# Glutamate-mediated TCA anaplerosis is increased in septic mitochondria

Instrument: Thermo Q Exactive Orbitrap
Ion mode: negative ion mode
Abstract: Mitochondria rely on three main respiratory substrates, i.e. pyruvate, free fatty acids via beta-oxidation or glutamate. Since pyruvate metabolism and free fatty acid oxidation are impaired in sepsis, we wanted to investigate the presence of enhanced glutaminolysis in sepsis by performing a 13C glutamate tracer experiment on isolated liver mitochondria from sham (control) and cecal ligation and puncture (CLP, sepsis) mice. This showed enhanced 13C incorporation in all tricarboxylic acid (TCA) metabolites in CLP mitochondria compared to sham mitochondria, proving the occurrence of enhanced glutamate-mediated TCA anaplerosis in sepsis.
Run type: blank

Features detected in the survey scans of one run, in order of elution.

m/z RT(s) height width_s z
165.056 1421 1.7e6 11 -
260.151 1422 6.8e6 29 -
142.124 1422 5.5e6 24 -
309.152 1422 2.5e6 28 -
457.330 1422 1.7e6 26 -
225.158 1422 1.6e6 9 -
436.221 1423 8.2e6 27 1
296.187 1423 7.8e6 15 -
226.159 1423 1.7e6 9 -
408.238 1423 1.3e6 28 -
523.341 1423 1.4e6 15 1
225.161 1423 1.2e6 6 -
97.030 1424 1.5e6 25 -
170.083 1424 2.2e6 8 -
724.412 1425 1.6e6 13 1
254.141 1425 1.1e7 17 -
226.151 1425 8.8e6 8 -
228.150 1426 6.9e6 25 1
227.139 1427 1.6e6 7 -
455.314 1427 4.5e6 26 1
510.393 1427 1.8e6 25 -
468.309 1427 1.3e6 16 -
437.304 1428 5.2e6 26 1
509.361 1428 4.0e6 26 1
443.314 1428 2.7e6 27 1
170.986 1428 2.4e6 10 -
126.093 1428 2.1e6 26 -
225.160 1428 1.2e6 3 -
129.112 1428 1.5e7 26 -
168.990 1428 6.2e6 14 -
227.143 1428 4.6e6 7 -
526.388 1428 1.9e6 27 1
437.224 1428 1.5e6 11 -
385.272 1428 1.2e6 46 -
212.138 1429 1.0e7 44 -
325.178 1429 7.6e6 9 1
226.153 1429 3.6e6 13 1
544.191 1429 1.6e6 18 1
282.135 1430 1.4e6 9 -
212.138 1432 1.2e7 3 1
210.145 1433 6.3e6 17 -
124.041 1433 3.3e6 22 -
134.988 1433 2.4e6 17 -
224.093 1433 1.6e6 10 -
283.167 1433 1.3e6 11 -
299.027 1433 3.5e6 13 1
281.188 1433 1.3e6 32 -
286.167 1433 1.2e6 14 -
314.235 1435 2.7e6 18 1
87.045 1435 1.3e7 66 -
212.138 1435 1.3e7 3 -
85.030 1435 8.6e6 26 1
197.119 1435 2.5e6 15 1
229.164 1435 1.3e6 15 -
238.109 1436 4.1e6 7 -
210.156 1436 6.3e6 28 1
268.156 1436 2.7e6 18 -
185.119 1440 7.1e6 23 -
179.072 1440 2.6e6 8 -
206.119 1440 1.5e6 94 -
194.155 1440 1.3e6 24 -
85.030 1440 8.0e6 11 -
187.098 1441 1.7e6 21 -
282.208 1441 1.1e7 26 1
243.172 1441 3.3e6 47 -
226.995 1441 1.6e6 6 -
230.140 1441 1.5e6 13 -
210.155 1442 5.0e6 13 -
241.156 1443 4.7e6 17 -
129.092 1443 1.8e6 40 -
210.145 1443 7.2e6 17 -
230.177 1443 1.5e6 43 1
266.047 1444 3.2e6 6 1
216.133 1444 2.0e6 22 -
286.240 1444 1.7e6 51 -
230.987 1447 1.4e7 3 1
240.161 1447 8.6e6 23 -
253.157 1447 7.0e6 7 1
256.156 1447 6.2e6 11 1
158.119 1447 3.8e6 12 -
236.130 1447 2.9e6 7 -
294.983 1447 2.1e6 6 -
209.167 1447 1.4e6 10 -
276.128 1448 1.3e7 4 1
127.113 1448 3.3e6 10 1
359.264 1448 1.6e6 25 -
358.261 1449 6.9e6 26 -
124.041 1449 3.6e6 6 -
295.203 1449 1.4e6 56 -
200.166 1451 2.9e6 46 -
339.266 1451 1.7e6 31 1
494.335 1451 1.5e6 35 -
87.045 1451 1.2e7 12 -
210.156 1451 8.9e6 34 1
288.182 1451 7.5e6 41 -
214.145 1451 4.6e6 23 1
209.068 1451 4.4e6 52 -
210.159 1451 2.7e6 9 -
297.219 1451 2.2e6 48 -
301.259 1451 2.2e6 42 -
